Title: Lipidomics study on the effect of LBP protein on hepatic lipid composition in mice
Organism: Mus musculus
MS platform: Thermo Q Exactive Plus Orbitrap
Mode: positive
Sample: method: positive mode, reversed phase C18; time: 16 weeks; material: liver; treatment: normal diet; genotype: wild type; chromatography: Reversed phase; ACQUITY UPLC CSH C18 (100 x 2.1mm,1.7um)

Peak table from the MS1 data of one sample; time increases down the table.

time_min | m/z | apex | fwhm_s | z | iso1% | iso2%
0.03 | 758.573 | 2.0e5 | 1 | - | - | -
0.25 | 261.223 | 1.0e5 | 53 | - | - | -
0.27 | 220.936 | 4.0e5 | 50 | - | - | -
0.41 | 786.605 | 1.2e6 | 7 | - | - | -
0.41 | 810.605 | 8.5e5 | 6 | - | - | -
0.64 | 758.573 | 4.6e5 | 6 | 1 | 50 | -
0.64 | 760.588 | 3.2e5 | 6 | - | - | -
0.64 | 782.573 | 3.1e5 | 6 | - | - | -
0.64 | 806.574 | 2.7e5 | 10 | - | - | -
0.64 | 786.604 | 1.9e5 | 10 | - | - | -
0.73 | 228.106 | 1.5e5 | 7 | - | - | -
0.77 | 242.122 | 8.1e4 | 11 | - | - | -
0.80 | 758.574 | 4.1e5 | 6 | - | - | -
0.80 | 760.588 | 3.5e5 | 6 | 1 | 43 | -
0.80 | 782.573 | 2.4e5 | 6 | - | - | -
0.80 | 786.604 | 2.0e5 | 6 | - | - | -
0.80 | 806.574 | 1.8e5 | 7 | - | - | -
0.80 | 306.896 | 1.2e5 | 18 | - | - | -
0.89 | 869.278 | 1.2e6 | 5 | - | - | -
0.89 | 689.214 | 1.0e6 | 7 | - | - | -
0.89 | 1031.332 | 7.9e5 | 4 | - | - | -
0.89 | 423.066 | 5.5e5 | 9 | - | - | -
0.89 | 613.285 | 5.2e5 | 8 | - | - | -
0.91 | 431.143 | 1.2e6 | 8 | 1 | 26 | -
0.91 | 453.125 | 1.2e6 | 8 | - | - | -
0.91 | 325.114 | 1.1e6 | 8 | - | - | -
0.91 | 684.259 | 8.8e5 | 8 | - | - | -
0.91 | 630.194 | 8.8e5 | 7 | - | - | -
0.91 | 468.140 | 8.3e5 | 8 | - | - | -
0.91 | 490.122 | 7.0e5 | 9 | - | - | -
0.91 | 450.129 | 6.7e5 | 9 | - | - | -
0.91 | 674.158 | 6.5e5 | 5 | - | - | -
0.91 | 313.127 | 6.4e5 | 7 | - | - | -
0.91 | 362.087 | 6.4e5 | 7 | - | - | -
0.91 | 652.177 | 6.2e5 | 7 | - | - | -
0.91 | 334.112 | 5.5e5 | 5 | - | - | -
0.91 | 504.194 | 5.2e5 | 8 | - | - | -
0.91 | 505.179 | 4.3e5 | 8 | - | - | -
0.91 | 668.150 | 4.2e5 | 8 | - | - | -
0.91 | 370.210 | 4.2e5 | 5 | - | - | -
0.91 | 413.125 | 4.0e5 | 4 | - | - | -
0.91 | 247.059 | 3.3e5 | 7 | - | - | -
0.91 | 705.188 | 3.2e5 | 7 | - | - | -
0.91 | 537.170 | 3.1e5 | 5 | - | - | -
0.91 | 210.080 | 2.3e5 | 5 | - | - | -
0.93 | 307.079 | 1.4e6 | 5 | - | - | -
0.93 | 501.146 | 1.4e6 | 5 | - | - | -
0.93 | 241.081 | 9.1e5 | 4 | - | - | -
0.93 | 277.090 | 9.0e5 | 7 | - | - | -
0.93 | 229.119 | 8.1e5 | 4 | - | - | -
0.93 | 487.168 | 7.9e5 | 9 | - | - | -
0.93 | 406.134 | 7.8e5 | 7 | - | - | -
0.93 | 690.132 | 6.2e5 | 7 | - | - | -
0.93 | 384.153 | 5.9e5 | 4 | - | - | -
0.93 | 407.230 | 5.6e5 | 4 | - | - | -
0.93 | 422.108 | 5.6e5 | 8 | - | - | -
0.93 | 335.096 | 5.1e5 | 5 | - | - | -
0.93 | 649.162 | 4.6e5 | 4 | - | - | -
0.93 | 639.301 | 4.5e5 | 7 | - | - | -
0.93 | 223.119 | 4.3e5 | 9 | - | - | -
0.93 | 260.162 | 4.1e5 | 5 | - | - | -
0.93 | 262.130 | 4.1e5 | 8 | - | - | -
0.93 | 468.247 | 4.0e5 | 4 | - | - | -
0.93 | 232.062 | 3.9e5 | 4 | - | - | -
0.93 | 356.194 | 3.8e5 | 4 | - | - | -
0.93 | 300.146 | 3.8e5 | 7 | - | - | -
0.93 | 401.216 | 3.6e5 | 4 | - | - | -
0.93 | 288.204 | 3.6e5 | 4 | - | - | -
0.93 | 652.415 | 3.3e5 | 8 | - | - | -
0.93 | 270.065 | 3.1e5 | 9 | - | - | -
0.93 | 461.256 | 3.0e5 | 4 | - | - | -
0.93 | 219.135 | 3.0e5 | 4 | - | - | -
0.93 | 398.035 | 2.9e5 | 7 | - | - | -
0.93 | 288.076 | 2.8e5 | 4 | - | - | -
0.93 | 279.049 | 2.6e5 | 7 | - | - | -
0.93 | 385.130 | 2.4e5 | 10 | - | - | -
0.93 | 226.145 | 1.5e5 | 5 | - | - | -
0.94 | 205.069 | 1.4e6 | 7 | - | - | -
0.94 | 335.111 | 1.3e6 | 5 | - | - | -
0.94 | 229.156 | 1.2e6 | 8 | - | - | -
0.94 | 285.084 | 1.0e6 | 9 | - | - | -
0.94 | 515.317 | 1.0e6 | 9 | - | - | -
0.94 | 400.159 | 9.4e5 | 5 | - | - | -
0.94 | 310.177 | 7.9e5 | 5 | - | - | -
0.94 | 263.075 | 7.3e5 | 8 | - | - | -
0.94 | 233.064 | 7.2e5 | 7 | - | - | -
0.94 | 298.098 | 6.7e5 | 4 | - | - | -
0.94 | 512.162 | 6.6e5 | 4 | - | - | -
0.94 | 513.302 | 6.0e5 | 8 | - | - | -
0.94 | 506.096 | 5.6e5 | 4 | - | - | -
0.94 | 497.307 | 5.4e5 | 9 | 1 | 38 | -
0.94 | 304.102 | 5.3e5 | 8 | - | - | -
0.94 | 362.219 | 5.2e5 | 8 | - | - | -
0.94 | 723.199 | 5.1e5 | 5 | - | - | -
0.94 | 540.337 | 4.9e5 | 7 | - | - | -
0.94 | 345.128 | 4.6e5 | 7 | - | - | -
0.94 | 520.161 | 4.4e5 | 5 | - | - | -
0.94 | 206.103 | 4.4e5 | 5 | - | - | -
0.94 | 441.037 | 4.3e5 | 7 | - | - | -
0.94 | 245.076 | 4.3e5 | 8 | - | - | -
0.94 | 332.147 | 4.3e5 | 7 | - | - | -
0.94 | 273.060 | 4.1e5 | 4 | - | - | -
0.94 | 347.086 | 4.0e5 | 9 | - | - | -
0.94 | 520.335 | 3.9e5 | 9 | - | - | -
0.94 | 608.388 | 3.9e5 | 9 | - | - | -
0.94 | 351.070 | 3.8e5 | 8 | - | - | -
0.94 | 331.112 | 3.8e5 | 7 | - | - | -
0.94 | 478.265 | 3.6e5 | 9 | - | - | -
0.94 | 653.094 | 3.3e5 | 5 | - | - | -
0.94 | 294.156 | 3.3e5 | 10 | - | - | -
0.94 | 205.098 | 3.0e5 | 9 | - | - | -
0.94 | 902.382 | 2.8e5 | 7 | - | - | -
0.94 | 276.109 | 2.7e5 | 9 | - | - | -
0.94 | 251.038 | 2.6e5 | 7 | - | - | -
0.94 | 265.217 | 2.5e5 | 15 | - | - | -
0.94 | 637.121 | 2.4e5 | 4 | - | - | -
0.94 | 312.132 | 2.4e5 | 10 | - | - | -
0.96 | 261.146 | 1.4e6 | 5 | - | - | -
0.96 | 278.066 | 1.2e6 | 8 | - | - | -
0.96 | 289.034 | 1.1e6 | 5 | - | - | -
0.96 | 262.166 | 1.1e6 | 8 | - | - | -
0.96 | 282.121 | 1.1e6 | 7 | - | - | -
0.96 | 439.040 | 1.0e6 | 7 | - | - | -
0.96 | 536.267 | 1.0e6 | 7 | 1 | 30 | 76
0.96 | 322.056 | 1.0e6 | 5 | - | - | -
0.96 | 263.111 | 8.3e5 | 5 | - | - | -
0.96 | 348.932 | 8.1e5 | 9 | - | - | -
0.96 | 262.092 | 8.0e5 | 8 | - | - | -
0.96 | 249.157 | 8.0e5 | 5 | - | - | -
0.96 | 274.091 | 7.5e5 | 7 | - | - | -
0.96 | 220.119 | 7.3e5 | 8 | - | - | -
0.96 | 276.145 | 6.8e5 | 7 | - | - | -
0.96 | 292.203 | 6.2e5 | 5 | - | - | -
0.96 | 235.080 | 5.6e5 | 8 | - | - | -
0.96 | 586.037 | 5.3e5 | 5 | - | - | -
0.96 | 288.107 | 5.3e5 | 8 | - | - | -
0.96 | 284.101 | 5.1e5 | 9 | - | - | -
0.96 | 380.119 | 5.0e5 | 4 | - | - | -
0.96 | 352.993 | 4.9e5 | 7 | - | - | -
0.96 | 536.328 | 4.5e5 | 7 | - | - | -
0.96 | 306.082 | 4.4e5 | 5 | - | - | -
0.96 | 495.929 | 4.4e5 | 6 | - | - | -
0.96 | 240.096 | 4.2e5 | 8 | - | - | -
0.96 | 435.991 | 4.1e5 | 5 | - | - | -
0.96 | 290.161 | 3.8e5 | 11 | - | - | -
0.96 | 476.309 | 3.8e5 | 7 | - | - | -
0.96 | 561.359 | 3.6e5 | 8 | - | - | -
0.96 | 432.282 | 3.6e5 | 8 | - | - | -
0.96 | 282.143 | 3.5e5 | 5 | - | - | -
0.96 | 224.114 | 3.5e5 | 4 | - | - | -
0.96 | 350.086 | 3.4e5 | 10 | - | - | -
0.96 | 880.400 | 3.3e5 | 4 | - | - | -
0.96 | 361.102 | 3.1e5 | 9 | - | - | -
0.96 | 497.238 | 3.0e5 | 7 | - | - | -
0.96 | 388.256 | 2.4e5 | 9 | - | - | -
0.96 | 325.250 | 2.4e5 | 9 | - | - | -
0.96 | 316.984 | 2.2e5 | 7 | - | - | -
0.96 | 324.131 | 2.0e5 | 9 | - | - | -
0.96 | 659.102 | 1.8e5 | 5 | - | - | -
0.98 | 560.265 | 1.3e6 | 7 | 1 | 28 | -
0.98 | 647.397 | 9.4e5 | 7 | - | - | -
0.98 | 316.213 | 9.0e5 | 9 | - | - | -
0.98 | 552.242 | 7.9e5 | 8 | 1 | 38 | -
0.98 | 218.140 | 7.6e5 | 10 | - | - | -
0.98 | 663.299 | 7.6e5 | 7 | 1 | 45 | -
0.98 | 204.088 | 6.8e5 | 9 | - | - | -
0.98 | 287.040 | 6.7e5 | 7 | - | - | -
0.98 | 605.350 | 6.4e5 | 5 | - | - | -
0.98 | 332.958 | 6.0e5 | 8 | - | - | -
0.98 | 544.052 | 5.1e5 | 8 | - | - | -
0.98 | 679.273 | 5.1e5 | 8 | - | - | -
0.98 | 209.139 | 4.5e5 | 6 | - | - | -
0.98 | 301.120 | 4.5e5 | 5 | - | - | -
0.98 | 266.044 | 4.4e5 | 8 | - | - | -
0.98 | 261.050 | 4.2e5 | 9 | - | - | -
0.98 | 602.012 | 3.8e5 | 7 | - | - | -
0.98 | 298.117 | 3.8e5 | 7 | - | - | -
0.98 | 329.027 | 3.6e5 | 10 | - | - | -
0.98 | 372.101 | 3.6e5 | 6 | - | - | -
0.98 | 305.137 | 3.5e5 | 9 | - | - | -
0.98 | 336.072 | 3.5e5 | 6 | - | - | -
0.98 | 564.362 | 3.5e5 | 9 | - | - | -
0.98 | 264.039 | 3.2e5 | 12 | - | - | -
0.98 | 241.156 | 3.1e5 | 7 | - | - | -
0.98 | 559.344 | 2.9e5 | 9 | - | - | -
0.98 | 675.076 | 2.8e5 | 5 | - | - | -
0.98 | 301.548 | 2.8e5 | 7 | - | - | -
0.98 | 453.211 | 2.5e5 | 15 | - | - | -
1.00 | 232.117 | 1.4e6 | 6 | - | - | -
1.00 | 592.214 | 1.3e6 | 10 | 1 | 25 | -
1.00 | 482.296 | 1.2e6 | 12 | 1 | 34 | -
1.00 | 443.065 | 1.2e6 | 6 | - | - | -
1.00 | 221.020 | 1.0e6 | 9 | - | - | -
1.00 | 221.187 | 9.7e5 | 7 | - | - | -
1.00 | 290.065 | 7.7e5 | 10 | - | - | -
1.00 | 219.028 | 7.2e5 | 9 | - | - | -
1.00 | 522.288 | 7.0e5 | 10 | - | - | -
1.00 | 273.122 | 7.0e5 | 8 | - | - | -
1.00 | 281.197 | 6.8e5 | 9 | - | - | -
1.00 | 320.075 | 5.9e5 | 9 | - | - | -
1.00 | 312.170 | 5.6e5 | 8 | - | - | -
1.00 | 317.094 | 5.3e5 | 9 | - | - | -
1.00 | 433.095 | 5.0e5 | 6 | - | - | -
1.00 | 245.138 | 4.8e5 | 10 | - | - | -
1.00 | 303.179 | 4.5e5 | 6 | - | - | -
1.00 | 204.135 | 4.1e5 | 13 | - | - | -
1.00 | 409.186 | 3.8e5 | 7 | - | - | -
1.00 | 261.111 | 3.8e5 | 8 | - | - | -
1.00 | 231.122 | 3.7e5 | 6 | - | - | -
1.00 | 246.171 | 3.7e5 | 9 | - | - | -
1.00 | 293.064 | 3.7e5 | 9 | - | - | -
1.00 | 223.155 | 3.6e5 | 10 | - | - | -
1.00 | 453.345 | 3.2e5 | 5 | - | - | -
1.00 | 304.081 | 3.1e5 | 7 | - | - | -
1.00 | 592.188 | 3.1e5 | 9 | - | - | -
1.00 | 541.263 | 2.8e5 | 5 | - | - | -
1.00 | 233.155 | 2.6e5 | 9 | - | - | -
1.00 | 210.051 | 2.5e5 | 8 | - | - | -
1.00 | 334.091 | 1.8e5 | 6 | - | - | -
1.00 | 370.176 | 1.7e5 | 13 | - | - | -
1.02 | 201.935 | 1.4e6 | 9 | - | - | -
1.02 | 459.038 | 8.2e5 | 5 | - | - | -
1.02 | 449.069 | 6.9e5 | 10 | - | - | -
1.02 | 218.212 | 6.9e5 | 9 | - | - | -
1.02 | 237.171 | 6.6e5 | 6 | - | - | -
1.02 | 295.213 | 5.9e5 | 8 | - | - | -
1.02 | 317.195 | 5.8e5 | 6 | - | - | -
1.02 | 275.127 | 5.3e5 | 6 | - | - | -
1.02 | 319.153 | 4.5e5 | 10 | - | - | -
1.02 | 364.906 | 3.9e5 | 9 | - | - | -
1.02 | 323.090 | 3.4e5 | 6 | - | - | -
1.02 | 402.181 | 2.9e5 | 8 | - | - | -
1.02 | 312.239 | 2.8e5 | 6 | - | - | -
1.02 | 267.181 | 2.8e5 | 6 | - | - | -
1.02 | 247.095 | 2.5e5 | 9 | - | - | -
1.02 | 203.933 | 2.4e5 | 10 | - | - | -
1.02 | 381.217 | 2.4e5 | 4 | - | - | -
1.02 | 352.258 | 2.2e5 | 6 | - | - | -
1.02 | 248.091 | 1.9e5 | 10 | - | - | -
1.04 | 321.060 | 1.0e6 | 8 | - | - | -
1.04 | 212.959 | 8.7e5 | 6 | - | - | -
1.04 | 364.055 | 5.8e5 | 7 | - | - | -
1.04 | 333.169 | 5.6e5 | 10 | - | - | -
1.04 | 236.993 | 5.4e5 | 6 | - | - | -
1.04 | 273.168 | 5.0e5 | 6 | - | - | -
1.04 | 251.187 | 4.6e5 | 9 | - | - | -
1.04 | 270.148 | 4.0e5 | 9 | - | - | -
1.04 | 345.001 | 3.7e5 | 8 | - | - | -
1.04 | 465.043 | 3.7e5 | 14 | - | - | -
1.04 | 331.210 | 3.4e5 | 9 | - | - | -
1.04 | 210.090 | 3.1e5 | 8 | - | - | -
1.04 | 236.081 | 3.1e5 | 16 | - | - | -
1.04 | 326.185 | 2.7e5 | 9 | - | - | -
1.04 | 348.081 | 2.0e5 | 7 | - | - | -
1.04 | 337.910 | 1.9e5 | 7 | - | - | -
1.04 | 225.133 | 1.4e5 | 10 | - | - | -
1.04 | 209.155 | 1.4e5 | 24 | - | - | -
1.06 | 368.232 | 6.0e5 | 8 | - | - | -
1.06 | 309.228 | 4.9e5 | 9 | - | - | -
1.06 | 226.181 | 4.6e5 | 12 | - | - | -
1.06 | 289.142 | 3.7e5 | 8 | - | - | -
1.06 | 437.279 | 3.5e5 | 10 | - | - | -
1.06 | 241.107 | 3.5e5 | 16 | - | - | -
1.06 | 241.999 | 3.1e5 | 8 | - | - | -
1.06 | 342.016 | 2.2e5 | 7 | - | - | -
1.06 | 226.025 | 2.0e5 | 10 | - | - | -
1.06 | 252.137 | 1.9e5 | 8 | - | - | -
1.06 | 660.202 | 1.6e5 | 7 | - | - | -
1.06 | 370.282 | 1.5e5 | 6 | - | - | -
1.06 | 216.197 | 1.4e5 | 5 | - | - | -
1.06 | 214.145 | 1.4e5 | 8 | - | - | -
1.06 | 235.170 | 1.3e5 | 48 | - | - | -
1.08 | 409.164 | 1.2e6 | 8 | 1 | 24 | -
1.08 | 347.184 | 5.3e5 | 9 | - | - | -
1.08 | 282.148 | 3.9e5 | 9 | - | - | -
1.08 | 326.255 | 3.5e5 | 8 | - | - | -
1.08 | 368.221 | 3.4e5 | 9 | - | - | -
1.08 | 244.192 | 2.8e5 | 10 | - | - | -
1.08 | 265.202 | 2.3e5 | 9 | - | - | -
1.08 | 219.175 | 2.3e5 | 10 | - | - | -
1.08 | 214.181 | 2.2e5 | 12 | - | - | -
1.08 | 608.408 | 1.9e5 | 8 | - | - | -
1.08 | 366.206 | 1.9e5 | 13 | - | - | -
1.08 | 237.084 | 1.4e5 | 10 | - | - | -
1.08 | 906.264 | 1.4e5 | 196 | - | - | -
1.08 | 312.254 | 1.2e5 | 61 | - | - | -
1.08 | 260.116 | 1.2e5 | 12 | - | - | -
1.08 | 242.926 | 1.1e5 | 8 | - | - | -
1.10 | 893.703 | 7.3e5 | 9 | 1 | 57 | -
1.10 | 267.124 | 7.0e5 | 11 | - | - | -
1.10 | 869.702 | 5.9e5 | 14 | 1 | 64 | -
1.10 | 250.179 | 4.0e5 | 10 | - | - | -
1.10 | 871.718 | 3.8e5 | 33 | 1 | 64 | -
1.10 | 873.733 | 3.7e5 | 16 | - | - | -
1.10 | 919.718 | 3.5e5 | 10 | 1 | 60 | -
1.10 | 922.738 | 2.6e5 | 26 | - | - | -
1.10 | 542.217 | 2.4e5 | 6 | - | - | -
1.10 | 303.158 | 2.3e5 | 10 | - | - | -
1.10 | 407.185 | 2.3e5 | 9 | - | - | -
1.10 | 381.313 | 2.1e5 | 12 | - | - | -
1.10 | 258.901 | 2.0e5 | 12 | - | - | -
1.10 | 446.256 | 1.8e5 | 12 | - | - | -
1.10 | 405.226 | 1.8e5 | 10 | - | - | -
1.10 | 326.095 | 1.7e5 | 8 | - | - | -
1.10 | 384.297 | 1.6e5 | 12 | - | - | -
1.10 | 211.134 | 1.5e5 | 19 | - | - | -
1.10 | 901.763 | 1.4e5 | 47 | - | - | -
1.10 | 227.213 | 1.4e5 | 8 | - | - | -
1.10 | 610.544 | 1.4e5 | 16 | - | - | -
1.10 | 395.221 | 1.4e5 | 13 | - | - | -
1.10 | 926.768 | 1.3e5 | 14 | - | - | -
1.10 | 945.732 | 1.3e5 | 30 | - | - | -
1.10 | 421.872 | 1.1e5 | 8 | - | - | -
1.13 | 228.197 | 1.4e6 | 11 | 1 | 13 | -
1.13 | 479.361 | 7.7e5 | 9 | 1 | 27 | -
1.13 | 350.210 | 5.9e5 | 12 | 1 | 18 | -
1.13 | 246.244 | 5.9e5 | 10 | - | - | -
1.13 | 431.219 | 3.6e5 | 8 | - | - | -
1.13 | 811.313 | 3.0e5 | 8 | - | - | -
1.13 | 361.200 | 2.1e5 | 6 | - | - | -
1.13 | 419.269 | 2.0e5 | 10 | - | - | -
1.13 | 340.271 | 2.0e5 | 9 | - | - | -
1.13 | 664.469 | 1.9e5 | 11 | - | - | -
1.13 | 330.159 | 1.9e5 | 14 | - | - | -
1.13 | 471.086 | 1.8e5 | 6 | - | - | -
1.13 | 211.170 | 1.3e5 | 16 | - | - | -
1.13 | 285.896 | 1.3e5 | 14 | - | - | -
1.13 | 300.218 | 1.2e5 | 49 | - | - | -
1.15 | 326.210 | 1.0e6 | 9 | 1 | 16 | -
1.15 | 414.217 | 7.4e5 | 12 | - | - | -
1.15 | 474.287 | 7.2e5 | 11 | 1 | 22 | -
1.15 | 488.303 | 5.3e5 | 12 | 1 | 34 | -
1.15 | 437.195 | 4.2e5 | 11 | - | - | -
1.15 | 436.319 | 3.5e5 | 9 | - | - | -
1.15 | 274.874 | 3.1e5 | 20 | - | - | -
1.15 | 369.171 | 2.9e5 | 11 | - | - | -
1.15 | 317.174 | 2.0e5 | 7 | - | - | -
1.15 | 280.169 | 1.7e5 | 8 | - | - | -
1.15 | 470.850 | 1.6e5 | 9 | - | - | -
1.15 | 279.218 | 1.6e5 | 9 | - | - | -
1.15 | 310.238 | 1.6e5 | 12 | - | - | -
1.15 | 281.104 | 1.5e5 | 8 | - | - | -
1.15 | 832.244 | 1.4e5 | 25 | - | - | -
1.15 | 325.202 | 1.2e5 | 64 | - | - | -
1.15 | 454.876 | 1.2e5 | 11 | - | - | -
1.15 | 269.176 | 1.2e5 | 60 | - | - | -
1.15 | 242.212 | 1.2e5 | 7 | - | - | -
1.15 | 351.254 | 1.0e5 | 9 | - | - | -
1.15 | 262.130 | 7.8e4 | 13 | - | - | -
1.17 | 421.319 | 3.8e5 | 11 | - | - | -
1.17 | 264.846 | 1.8e5 | 15 | - | - | -
1.17 | 789.471 | 1.7e5 | 8 | - | - | -
1.17 | 449.350 | 1.5e5 | 9 | - | - | -
1.17 | 375.216 | 1.3e5 | 8 | - | - | -
1.17 | 348.195 | 1.1e5 | 7 | - | - | -
1.17 | 574.293 | 8.7e4 | 11 | - | - | -
1.19 | 281.139 | 4.5e5 | 12 | - | - | -
1.19 | 459.251 | 3.0e5 | 12 | - | - | -
1.19 | 302.927 | 2.7e5 | 14 | - | - | -
1.19 | 290.848 | 2.3e5 | 14 | - | - | -
1.19 | 493.342 | 1.6e5 | 10 | - | - | -
1.19 | 397.202 | 1.3e5 | 7 | - | - | -
1.19 | 302.161 | 9.6e4 | 13 | - | - | -
1.19 | 241.217 | 8.7e4 | 25 | - | - | -
1.19 | 295.192 | 8.5e4 | 28 | - | - | -
1.19 | 329.270 | 8.0e4 | 28 | - | - | -
1.22 | 222.989 | 3.8e5 | 21 | - | - | -
1.22 | 318.901 | 2.0e5 | 12 | - | - | -
1.22 | 255.196 | 1.4e5 | 20 | - | - | -
1.22 | 435.216 | 1.3e5 | 9 | - | - | -
1.22 | 254.212 | 1.1e5 | 9 | - | - | -
1.22 | 392.290 | 9.5e4 | 26 | - | - | -
1.22 | 297.207 | 8.5e4 | 27 | - | - | -
1.22 | 875.745 | 7.3e4 | 15 | - | - | -
1.24 | 362.328 | 1.4e6 | 10 | 1 | 21 | -
1.24 | 426.323 | 1.3e6 | 11 | 1 | 33 | -
1.24 | 502.319 | 8.6e5 | 12 | 1 | 35 | -
1.24 | 352.226 | 6.4e5 | 17 | 1 | 25 | -
1.24 | 373.275 | 5.8e5 | 9 | 1 | 22 | -
1.24 | 516.334 | 5.1e5 | 10 | - | - | -
1.24 | 899.743 | 5.0e5 | 34 | - | - | -
1.24 | 923.750 | 4.7e5 | 30 | 1 | 64 | -
1.24 | 921.734 | 4.0e5 | 33 | - | - | -
1.24 | 518.314 | 2.5e5 | 12 | - | - | -
1.24 | 867.687 | 2.1e5 | 24 | - | - | -
1.24 | 294.184 | 2.1e5 | 12 | - | - | -
1.24 | 406.355 | 1.5e5 | 8 | - | - | -
1.24 | 447.253 | 1.4e5 | 8 | - | - | -
1.24 | 583.257 | 1.4e5 | 15 | - | - | -
1.24 | 943.719 | 1.3e5 | 45 | - | - | -
1.24 | 344.281 | 1.3e5 | 53 | - | - | -
1.24 | 867.375 | 1.3e5 | 7 | - | - | -
1.24 | 424.284 | 1.3e5 | 16 | - | - | -
1.24 | 389.174 | 1.1e5 | 9 | - | - | -
1.24 | 295.119 | 8.3e4 | 8 | - | - | -
1.26 | 355.265 | 5.1e5 | 8 | - | - | -
1.26 | 354.242 | 4.9e5 | 11 | 1 | 20 | -
1.26 | 356.257 | 4.0e5 | 9 | - | - | -
1.26 | 400.284 | 2.6e5 | 9 | - | - | -
1.26 | 340.284 | 2.3e5 | 9 | - | - | -
